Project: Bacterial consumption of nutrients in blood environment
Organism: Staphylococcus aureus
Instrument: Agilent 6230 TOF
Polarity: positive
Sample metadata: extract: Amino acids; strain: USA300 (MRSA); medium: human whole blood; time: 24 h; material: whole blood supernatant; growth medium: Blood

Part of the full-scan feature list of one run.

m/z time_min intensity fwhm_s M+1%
592.116 1.87 6.7e3 5 -
490.219 1.87 6.6e3 6 -
384.143 1.88 3.7e4 14 -
652.248 1.88 3.6e4 11 34
282.273 1.88 3.3e4 11 27
75.038 1.88 3.0e4 7 -
109.067 1.88 2.7e4 9 -
352.111 1.88 2.6e4 13 -
124.031 1.88 2.5e4 9 -
106.079 1.88 2.3e4 9 -
158.021 1.88 2.3e4 9 -
89.055 1.88 2.2e4 7 -
473.101 1.88 2.2e4 17 -
391.282 1.88 2.1e4 15 -
349.134 1.88 2.1e4 9 31
144.096 1.88 2.0e4 9 -
104.062 1.88 1.9e4 11 -
144.973 1.88 1.9e4 11 -
173.047 1.88 1.9e4 7 -
256.079 1.88 1.8e4 11 -
171.035 1.88 1.8e4 7 -
74.053 1.88 1.7e4 6 -
553.182 1.88 1.3e4 10 -
674.229 1.88 1.2e4 14 -
155.003 1.88 1.2e4 15 -
124.076 1.88 1.2e4 7 -
358.975 1.88 1.1e4 11 -
235.994 1.88 1.1e4 7 -
112.991 1.88 8.5e3 10 -
239.068 1.88 8.4e3 14 -
515.407 1.88 8.0e3 13 -
360.973 1.88 7.9e3 7 -
724.502 1.88 7.4e3 17 -
145.088 1.88 7.3e3 13 -
163.086 1.90 3.0e4 6 -
657.273 1.90 2.3e4 27 34
391.289 1.90 2.1e4 14 -
460.330 1.90 1.4e4 12 -
740.522 1.90 1.2e4 10 54
416.043 1.90 9.2e3 13 -
336.319 1.90 7.3e3 17 -
470.104 1.90 6.8e3 13 -
350.325 1.92 1.4e4 13 -
357.160 1.92 9.0e3 16 -
909.417 1.92 7.9e3 8 -
279.160 1.92 7.7e3 7 -
613.895 1.92 6.8e3 9 -
204.086 1.92 6.7e3 8 -
81.023 1.93 3.1e4 11 -
146.108 1.93 2.7e4 7 -
145.017 1.93 2.6e4 12 -
181.032 1.93 2.4e4 7 -
129.094 1.93 2.3e4 7 -
269.094 1.93 2.2e4 11 -
271.089 1.93 2.1e4 7 -
186.046 1.93 2.0e4 11 -
339.340 1.93 1.9e4 16 -
454.121 1.93 1.5e4 10 -
218.146 1.93 1.4e4 8 -
194.111 1.93 1.3e4 8 -
80.966 1.93 1.1e4 7 -
424.138 1.93 9.8e3 13 -
146.972 1.93 9.7e3 11 -
371.192 1.93 8.6e3 7 -
385.151 1.93 8.2e3 10 -
416.859 1.93 8.2e3 9 -
196.955 1.93 8.2e3 7 -
83.053 1.93 8.0e3 7 -
412.178 1.93 6.7e3 14 -
227.099 1.95 3.1e4 10 -
57.014 1.95 3.0e4 12 -
325.076 1.95 2.4e4 8 -
477.193 1.95 2.4e4 12 -
159.115 1.95 2.0e4 8 -
212.054 1.95 1.6e4 7 -
78.081 1.95 1.4e4 9 -
430.247 1.95 1.1e4 84 -
453.205 1.95 1.1e4 11 -
493.169 1.95 8.1e3 13 -
226.174 1.95 6.9e3 7 -
244.085 1.97 2.1e4 9 -
435.201 1.97 1.0e4 5 -
447.343 1.97 8.0e3 15 -
795.421 1.97 6.9e3 14 -
519.333 1.98 3.2e4 14 -
496.284 1.98 3.1e4 7 -
135.103 1.98 3.0e4 6 -
558.072 1.98 7.8e3 20 -
199.098 2.00 2.4e4 8 -
546.284 2.00 2.0e4 11 33
328.277 2.00 1.8e4 14 -
427.198 2.00 1.5e4 8 -
350.318 2.00 1.4e4 14 -
670.198 2.00 1.4e4 21 43
723.487 2.00 1.1e4 17 -
518.253 2.00 6.9e3 4 -
63.040 2.03 3.0e4 7 -
174.054 2.03 2.3e4 6 -
124.037 2.03 1.7e4 6 -
153.063 2.03 1.6e4 8 -
591.252 2.03 9.7e3 9 -
594.246 2.03 8.7e3 7 -
79.047 2.03 8.5e3 8 -
363.144 2.03 8.5e3 7 -
419.190 2.03 7.1e3 6 -
434.248 2.05 7.7e3 25 -
348.098 2.05 6.8e3 4 -
533.250 2.07 1.7e4 8 -
86.058 2.07 1.5e4 10 -
524.299 2.07 1.1e4 13 45
526.315 2.07 1.0e4 13 -
356.066 2.08 2.9e4 11 -
175.002 2.08 1.5e4 9 -
492.188 2.08 1.3e4 9 -
478.292 2.08 7.6e3 7 -
434.256 2.08 7.3e3 11 -
427.213 2.08 6.8e3 4 -
210.136 2.10 3.7e4 5 -
523.197 2.10 7.3e3 8 -
104.070 2.12 2.1e4 9 -
426.214 2.12 7.5e3 7 -
181.103 2.12 6.8e3 6 -
218.111 2.13 1.1e4 8 -
553.101 2.13 6.9e3 9 -
395.083 2.15 3.5e4 13 -
271.096 2.15 3.3e4 8 -
470.110 2.15 7.2e3 19 -
592.120 2.15 6.3e3 7 -
144.112 2.17 9.8e3 14 -
201.159 2.17 7.5e3 7 -
258.109 2.18 2.0e4 5 -
256.089 2.18 1.3e4 9 -
161.132 2.18 1.2e4 11 -
408.183 2.18 1.2e4 9 -
236.008 2.18 1.1e4 15 -
261.054 2.18 9.2e3 19 -
172.123 2.20 3.1e4 11 -
296.029 2.20 2.2e4 4 -
173.057 2.20 2.0e4 6 -
220.027 2.20 1.4e4 19 -
352.119 2.20 1.3e4 6 -
356.121 2.20 1.3e4 4 -
558.376 2.20 1.1e4 5 -
169.098 2.20 8.9e3 8 -
282.151 2.20 8.1e3 4 -
244.095 2.20 7.6e3 11 -
469.116 2.20 7.3e3 7 -
188.131 2.20 7.1e3 6 -
217.090 2.22 3.8e4 11 -
212.107 2.22 3.5e4 6 -
297.062 2.22 3.4e4 8 19
171.043 2.22 3.3e4 11 -
145.025 2.22 3.0e4 10 -
116.068 2.22 2.8e4 10 -
203.070 2.22 2.7e4 10 -
181.041 2.22 2.4e4 6 -
186.058 2.22 2.1e4 12 -
218.158 2.22 1.7e4 53 -
187.041 2.22 1.6e4 9 -
80.973 2.22 1.4e4 9 -
322.191 2.22 1.2e4 193 -
520.356 2.22 1.1e4 5 -
561.223 2.22 1.1e4 13 -
279.164 2.22 9.6e3 8 -
353.987 2.22 8.8e3 31 -
145.098 2.22 8.5e3 10 -
235.143 2.22 7.8e3 7 -
295.217 2.22 7.6e3 8 -
204.090 2.22 6.5e3 5 -
136.118 2.22 6.5e3 6 -
200.064 2.23 3.3e4 17 15
112.999 2.23 2.6e4 10 -
153.103 2.23 2.1e4 7 -
185.095 2.23 1.9e4 12 -
427.222 2.23 1.3e4 12 -
497.285 2.23 1.2e4 11 -
348.148 2.23 9.1e3 7 -
279.216 2.23 8.6e3 14 -
478.287 2.23 7.7e3 10 -
319.238 2.23 7.2e3 17 -
244.192 2.23 6.3e3 5 -
597.293 2.25 1.9e4 12 35
594.253 2.25 8.6e3 7 -
393.215 2.25 7.9e3 5 -
518.262 2.25 7.6e3 10 -
533.397 2.25 7.2e3 4 -
599.404 2.27 1.5e4 14 -
419.194 2.27 8.4e3 8 -
236.119 2.28 2.6e4 14 -
534.264 2.28 1.0e4 6 -
280.142 2.28 7.2e3 6 -
533.251 2.30 3.2e4 7 -
311.044 2.30 1.8e4 9 -
198.104 2.30 1.8e4 5 -
572.279 2.30 7.9e3 10 -
400.318 2.30 7.5e3 16 -
595.352 2.30 7.1e3 8 -
399.127 2.32 3.5e4 199 -
175.004 2.32 2.7e4 12 -
211.136 2.32 1.7e4 7 -
